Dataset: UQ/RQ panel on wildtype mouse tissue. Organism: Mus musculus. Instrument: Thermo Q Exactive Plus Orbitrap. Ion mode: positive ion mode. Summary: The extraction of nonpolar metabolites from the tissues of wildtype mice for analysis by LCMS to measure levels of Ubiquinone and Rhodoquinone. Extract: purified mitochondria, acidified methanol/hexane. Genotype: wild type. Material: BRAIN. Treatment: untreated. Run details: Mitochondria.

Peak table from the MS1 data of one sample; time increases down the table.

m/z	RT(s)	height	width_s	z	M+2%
905.649	263	5.8e4	5	-	-
640.591	263	4.3e4	6	-	-
787.095	263	3.9e4	8	-	-
655.497	263	3.9e4	6	-	-
621.539	263	3.9e4	7	-	-
830.117	263	3.7e4	7	-	-
972.747	263	3.7e4	12	-	-
857.672	263	3.7e4	4	-	-
660.489	263	3.6e4	4	-	-
620.527	263	3.5e4	5	-	-
822.118	263	3.5e4	7	-	-
750.603	264	9.0e4	6	-	-
738.638	264	6.8e4	3	-	-
808.111	264	6.3e4	7	-	-
654.565	264	5.4e4	3	-	-
685.547	264	5.0e4	6	-	-
765.080	264	4.7e4	6	-	-
920.571	264	3.9e4	2	-	-
623.550	264	3.5e4	4	-	-
881.615	264	3.5e4	4	-	-
966.725	264	3.3e4	4	-	-
800.100	264	2.8e4	8	-	-
677.589	264	2.6e4	5	-	-
911.172	264	2.4e4	4	-	-
865.154	264	1.0e5	5	-	-
742.573	264	9.3e4	8	-	-
615.638	264	9.1e4	4	-	-
766.662	264	8.3e4	7	-	-
829.673	264	8.1e4	6	-	-
664.618	264	7.9e4	3	1	-
984.764	264	6.4e4	5	1	-
870.671	264	6.0e4	7	-	-
733.550	264	6.0e4	8	-	-
888.659	264	5.9e4	5	-	-
698.550	264	5.9e4	8	-	-
732.549	264	5.8e4	6	-	-
636.565	264	5.5e4	9	1	-
853.696	264	4.8e4	7	-	-
872.731	264	4.4e4	2	-	-
708.606	264	4.4e4	9	-	-
990.740	264	4.2e4	7	-	-
936.736	264	4.2e4	4	-	-
975.725	264	4.1e4	4	-	-
626.513	264	3.9e4	6	-	-
633.648	264	3.9e4	8	-	-
944.712	264	3.4e4	7	-	-
898.740	264	3.3e4	4	-	-
933.672	264	2.8e4	3	-	-
665.460	265	8.6e4	9	-	-
893.690	265	8.0e4	7	1	-
770.630	265	7.9e4	5	-	-
894.174	265	6.1e4	6	-	-
918.735	265	4.8e4	4	-	-
931.686	265	4.7e4	15	-	-
966.738	265	4.4e4	7	-	-
676.528	265	4.2e4	6	-	-
953.726	265	3.7e4	6	-	-
699.043	265	3.7e4	6	-	-
921.747	265	3.5e4	5	-	-
692.588	265	3.4e4	3	-	-
756.076	265	2.8e4	7	-	-
786.089	265	2.5e4	15	-	-
932.182	265	2.4e4	5	-	-
907.645	266	4.5e4	6	-	-
626.359	266	4.4e4	4	-	-
901.730	266	3.3e4	6	-	-
895.156	266	2.7e4	7	-	-
627.417	266	8.0e4	4	-	-
634.452	266	6.4e4	7	-	-
863.613	266	4.5e4	5	-	-
737.632	266	3.5e4	5	-	-
845.135	266	2.9e4	6	-	-
645.485	266	2.4e4	4	-	-
819.656	267	7.0e4	4	-	-
621.445	267	6.4e4	7	-	-
866.146	267	4.2e4	9	1	-
656.430	267	4.1e4	2	-	-
923.196	267	3.8e4	4	-	-
734.064	267	2.6e4	6	-	-
703.411	268	9.7e4	2	-	-
711.446	268	9.6e4	2	-	-
882.737	268	6.8e4	3	-	-
823.130	268	3.2e4	3	-	-
872.617	268	3.1e4	2	-	-
677.032	268	2.6e4	6	-	-
844.128	268	2.4e4	12	-	-
887.649	268	5.8e4	4	-	-
698.451	268	3.7e4	3	-	-
961.758	269	9.8e4	4	-	-
652.561	269	9.0e4	16	-	-
971.769	269	9.0e4	2	-	-
671.385	269	8.7e4	2	-	-
874.637	269	8.3e4	6	-	-
771.613	269	7.3e4	10	-	-
930.725	269	6.9e4	4	-	-
743.582	269	6.8e4	10	-	-
693.599	269	4.4e4	5	-	-
994.760	269	1.0e5	3	-	-
932.700	269	9.5e4	6	-	-
870.718	269	8.8e4	9	-	-
940.746	269	7.6e4	7	-	-
946.714	269	6.9e4	4	-	-
750.636	269	6.8e4	6	-	-
687.392	269	6.0e4	20	-	-
708.620	269	5.9e4	4	-	-
633.529	270	7.1e4	3	-	-
727.589	270	6.9e4	10	-	-
655.570	270	6.3e4	5	-	-
619.539	270	4.9e4	6	-	-
885.759	270	7.8e4	3	-	-
671.549	270	6.7e4	4	-	-
602.502	270	5.3e4	5	-	-
615.485	270	5.3e4	4	-	-
600.612	270	4.9e4	5	-	-
921.732	271	1.1e5	5	-	-
625.394	271	9.8e4	8	-	-
669.420	272	8.6e4	7	-	-
743.430	272	8.1e4	6	-	-
614.485	272	6.7e4	3	-	-
696.458	272	6.4e4	9	-	-
915.711	273	1.0e5	3	-	-
668.631	273	9.8e4	4	-	-
749.521	273	8.8e4	4	-	-
732.552	273	8.1e4	5	-	-
727.598	273	7.2e4	4	-	-
657.555	273	7.1e4	5	-	-
774.445	273	7.0e4	29	-	-
687.397	273	5.8e4	4	-	-
948.738	273	9.4e4	4	1	-
985.743	273	8.4e4	5	-	-
931.712	273	7.2e4	3	-	-
613.506	273	7.0e4	3	-	-
669.545	273	4.9e4	3	-	-
970.756	274	1.0e5	4	-	-
975.754	274	1.0e5	2	-	-
894.739	274	9.8e4	3	-	-
992.746	274	8.9e4	3	-	-
977.763	274	8.9e4	6	-	-
956.697	274	8.7e4	2	-	-
913.742	274	7.4e4	8	-	-
710.636	274	6.5e4	4	-	-
678.603	274	5.6e4	5	-	-
933.715	274	5.5e4	4	-	-
978.782	275	1.0e5	3	-	-
665.462	275	9.4e4	2	1	-
752.679	275	8.0e4	4	-	-
775.571	275	6.9e4	4	-	-
945.730	275	6.1e4	4	-	-
904.711	275	4.4e4	5	-	-
737.655	275	3.2e4	3	-	-
639.649	275	9.2e4	2	-	-
623.384	275	7.8e4	4	-	-
736.665	275	6.1e4	5	-	-
724.510	276	9.4e4	3	-	-
662.447	276	3.3e4	4	-	-
638.436	276	3.2e4	4	-	-
879.616	276	3.2e4	4	-	-
752.515	276	8.2e4	4	-	-
621.420	276	6.4e4	5	-	-
661.428	276	5.6e4	2	-	-
732.642	276	4.2e4	5	-	-
668.479	276	3.7e4	3	-	-
764.670	277	9.5e4	6	1	-
670.467	277	3.7e4	2	-	-
658.449	277	3.2e4	3	-	-
600.588	277	2.8e4	3	-	-
619.610	277	2.7e4	2	-	-
731.564	278	7.9e4	4	-	-
831.716	278	4.6e4	2	-	-
735.555	278	2.5e4	3	-	-
938.771	278	8.8e4	3	-	-
762.651	278	8.5e4	2	1	-
754.637	278	4.9e4	6	-	-
638.589	278	4.1e4	4	-	-
701.590	278	2.6e4	4	-	-
791.685	278	2.4e4	4	-	-
611.456	278	2.3e4	4	-	-
688.515	279	3.8e4	4	-	-
643.531	279	2.9e4	4	-	-
653.634	279	2.6e4	3	-	-
666.646	279	9.3e4	7	1	65
924.764	279	9.0e4	6	1	-
840.684	279	6.8e4	5	-	-
741.462	279	6.1e4	2	-	-
733.548	279	6.0e4	4	-	-
987.845	279	5.4e4	3	-	-
728.604	280	9.6e4	2	1	-
854.721	280	7.5e4	8	-	-
859.683	280	7.4e4	5	-	-
688.624	280	7.3e4	3	1	-
734.555	280	6.7e4	5	-	-
945.752	280	6.2e4	5	-	-
742.614	280	6.1e4	5	-	-
656.548	280	5.7e4	4	-	-
921.589	280	4.1e4	3	-	-
971.738	280	3.8e4	5	-	-
625.595	280	3.2e4	5	-	-
685.575	280	2.8e4	5	-	-
661.510	280	2.6e4	4	-	-
669.628	280	2.4e4	6	-	-
948.787	281	9.8e4	4	-	-
922.775	281	8.8e4	4	-	-
966.756	281	8.0e4	4	-	-
981.734	281	7.5e4	4	-	-
972.767	281	7.4e4	4	-	-
773.599	281	7.3e4	4	-	-
941.705	281	7.2e4	4	-	-
953.759	281	7.2e4	4	-	-
955.708	281	7.1e4	4	1	-
932.733	281	6.9e4	7	-	-
898.739	281	6.8e4	2	-	-
890.730	281	6.6e4	4	1	-
746.645	281	5.8e4	4	-	-
622.579	281	5.7e4	7	-	-
785.658	281	5.6e4	3	-	-
743.627	281	5.6e4	4	-	-
863.613	281	5.6e4	4	-	-
899.721	281	5.2e4	2	-	-
607.566	281	4.9e4	3	-	-
869.659	281	4.9e4	4	-	-
747.553	281	4.6e4	2	-	-
756.640	281	4.2e4	2	-	-
670.564	281	4.1e4	4	-	-
702.537	281	3.8e4	6	-	-
692.624	281	3.4e4	5	-	-
693.464	281	3.4e4	3	-	-
817.609	281	3.3e4	5	-	-
609.586	281	3.1e4	4	-	-
946.753	281	8.7e4	7	1	-
921.752	281	7.9e4	3	-	-
856.718	281	7.0e4	6	-	-
949.736	281	6.6e4	5	-	-
818.597	281	4.6e4	4	-	-
690.503	281	2.8e4	3	-	-
625.478	282	1.0e5	2	1	-
644.585	282	9.6e4	3	-	-
645.482	282	2.4e4	2	-	-
872.724	282	1.0e5	2	-	-
748.548	282	5.2e4	7	-	-
672.517	282	4.8e4	14	-	-
689.510	282	4.7e4	4	-	-
977.763	283	7.7e4	10	-	-
980.792	283	7.2e4	6	-	-
818.472	283	6.9e4	5	-	-
861.491	283	6.3e4	7	-	-
777.561	283	5.6e4	11	-	-
702.623	283	5.5e4	6	-	-
905.582	283	5.1e4	3	-	-
707.495	283	4.9e4	7	-	-
810.364	283	4.2e4	5	-	-
879.599	283	3.8e4	4	-	-
635.455	283	3.2e4	4	-	-
681.677	284	8.2e4	5	-	-
844.648	284	7.6e4	8	-	-
633.414	284	6.4e4	5	-	-
616.619	284	3.3e4	3	-	-
648.435	284	9.4e4	3	-	-
766.380	284	8.8e4	3	1	-
650.642	284	8.4e4	3	-	-
838.576	284	8.1e4	5	-	-
662.953	284	7.2e4	4	-	-
649.435	284	7.1e4	7	-	-
694.494	284	6.6e4	5	-	-
616.462	284	6.5e4	14	-	-
778.557	284	6.1e4	5	-	-
730.553	284	4.2e4	3	-	-
704.512	284	4.0e4	7	-	-
706.499	285	1.0e5	6	-	-
796.547	285	9.2e4	4	-	-
735.657	285	8.3e4	4	-	-
802.671	285	8.3e4	3	-	-
796.375	285	7.6e4	3	-	-
610.591	285	7.5e4	3	1	-
708.767	285	7.2e4	4	-	-
900.728	285	7.1e4	3	-	-
606.584	285	7.1e4	4	1	-
843.707	285	6.9e4	5	-	-
841.521	285	6.2e4	6	-	-
669.419	285	5.5e4	16	-	-
702.519	285	4.1e4	4	-	-
811.352	285	3.9e4	4	-	-
703.621	285	3.1e4	4	-	-
621.435	285	5.8e4	4	-	-
863.619	285	4.2e4	4	-	-
819.584	286	7.7e4	10	-	-
600.557	287	1.0e5	4	1	-
809.684	287	6.5e4	2	-	-
780.693	287	6.1e4	20	-	-
614.479	287	6.0e4	10	-	-
761.207	287	4.1e4	3	1	-
867.689	287	9.1e4	7	-	-
783.660	287	8.1e4	6	-	-
724.507	287	6.7e4	4	-	-
868.704	287	6.5e4	7	-	-
974.748	287	5.4e4	4	-	-
613.470	287	5.0e4	4	-	-
872.690	287	4.8e4	6	-	-
760.207	287	4.3e4	3	-	-
981.821	287	4.0e4	4	-	-
637.613	287	3.8e4	4	-	-
696.470	287	3.7e4	2	-	-
696.644	287	3.6e4	6	-	-
746.576	287	2.8e4	5	-	-
840.698	288	8.8e4	7	1	-
722.658	288	6.5e4	9	-	-
650.625	288	6.4e4	11	1	-
692.647	288	6.3e4	10	-	-
846.657	288	6.3e4	8	-	-
785.678	288	5.9e4	6	-	-
973.731	288	5.7e4	4	-	-
730.572	288	5.4e4	5	-	-
874.723	288	5.3e4	9	-	-
972.759	288	5.3e4	4	-	-
694.637	288	5.1e4	3	-	-
966.741	288	4.9e4	3	-	-
743.625	288	3.9e4	4	-	-
636.601	288	3.8e4	4	-	-
791.557	288	3.6e4	5	-	-
856.707	288	3.5e4	4	-	-
769.655	288	3.3e4	4	-	-
766.680	288	3.2e4	4	-	-
701.530	288	2.5e4	4	-	-
892.733	288	1.1e5	3	-	-
918.740	288	1.0e5	10	-	-
846.647	288	5.6e4	5	-	-
965.716	288	5.6e4	9	-	-
897.711	288	5.4e4	5	-	-
754.636	288	4.5e4	4	-	-
971.758	288	4.4e4	7	-	-
839.709	288	4.2e4	4	-	-
720.662	288	4.1e4	6	-	-
781.695	288	2.6e4	4	-	-
779.714	288	2.5e4	6	-	-
718.644	288	2.4e4	4	-	-
642.593	289	8.8e4	4	-	-
806.555	289	8.8e4	8	-	-
919.732	289	8.0e4	11	-	-
949.705	289	7.4e4	4	-	-
845.641	289	6.5e4	10	-	-
633.634	289	6.3e4	5	-	-
771.660	289	6.1e4	4	-	-
631.610	289	5.8e4	5	-	-
716.640	289	5.2e4	4	-	-
625.480	289	4.3e4	5	-	-
891.693	289	3.6e4	11	-	-
734.554	289	3.6e4	15	-	-
667.644	289	3.5e4	18	-	-
693.667	289	2.9e4	7	-	-
623.603	289	2.4e4	3	-	-
864.675	290	9.8e4	8	-	-
951.721	290	8.3e4	18	-	-
770.647	290	7.6e4	4	-	-
908.731	290	7.3e4	6	-	-
827.680	290	7.2e4	5	-	-
912.764	290	7.0e4	4	-	-
885.748	290	6.0e4	5	-	-
684.583	290	5.4e4	4	-	-
802.660	290	5.3e4	5	-	-
886.723	290	5.0e4	10	1	-
703.539	290	4.4e4	9	-	-
986.230	290	3.8e4	4	-	-
774.683	290	3.7e4	3	-	-
862.649	290	3.1e4	4	-	-
705.505	290	3.1e4	4	-	-
747.559	290	3.0e4	4	-	-
713.432	290	2.6e4	4	-	-
678.480	290	9.6e4	299	-	-
694.499	290	6.3e4	4	1	-
889.689	290	6.3e4	6	-	-
913.737	290	5.7e4	6	1	-
750.641	290	5.4e4	3	-	-
939.714	290	5.3e4	4	-	-
688.500	290	4.8e4	4	-	-
890.706	290	3.9e4	8	-	-
847.633	290	3.6e4	2	-	-
727.621	290	3.1e4	7	-	-
989.745	290	2.5e4	5	-	-
677.469	291	9.9e4	4	-	-
933.713	291	9.0e4	4	-	-
849.708	291	7.2e4	4	-	-
698.599	291	6.4e4	11	-	-
808.702	291	6.2e4	9	-	-
972.770	291	4.5e4	20	-	-
753.501	291	3.5e4	4	-	-
905.752	291	3.4e4	8	-	-
725.614	291	3.4e4	2	-	-
807.736	291	2.8e4	4	-	-
801.637	291	9.8e4	4	-	-
624.605	291	5.7e4	9	1	46
856.717	291	5.4e4	16	-	-
823.640	291	5.2e4	4	-	-
700.555	291	5.2e4	5	-	-
875.720	291	4.0e4	7	-	-
726.616	291	3.4e4	7	-	-
729.564	291	3.0e4	9	-	-
803.681	291	2.4e4	5	-	-
672.627	292	8.4e4	4	1	-
628.498	292	7.2e4	214	-	-
627.488	292	6.6e4	4	-	-
939.739	292	4.8e4	4	-	-
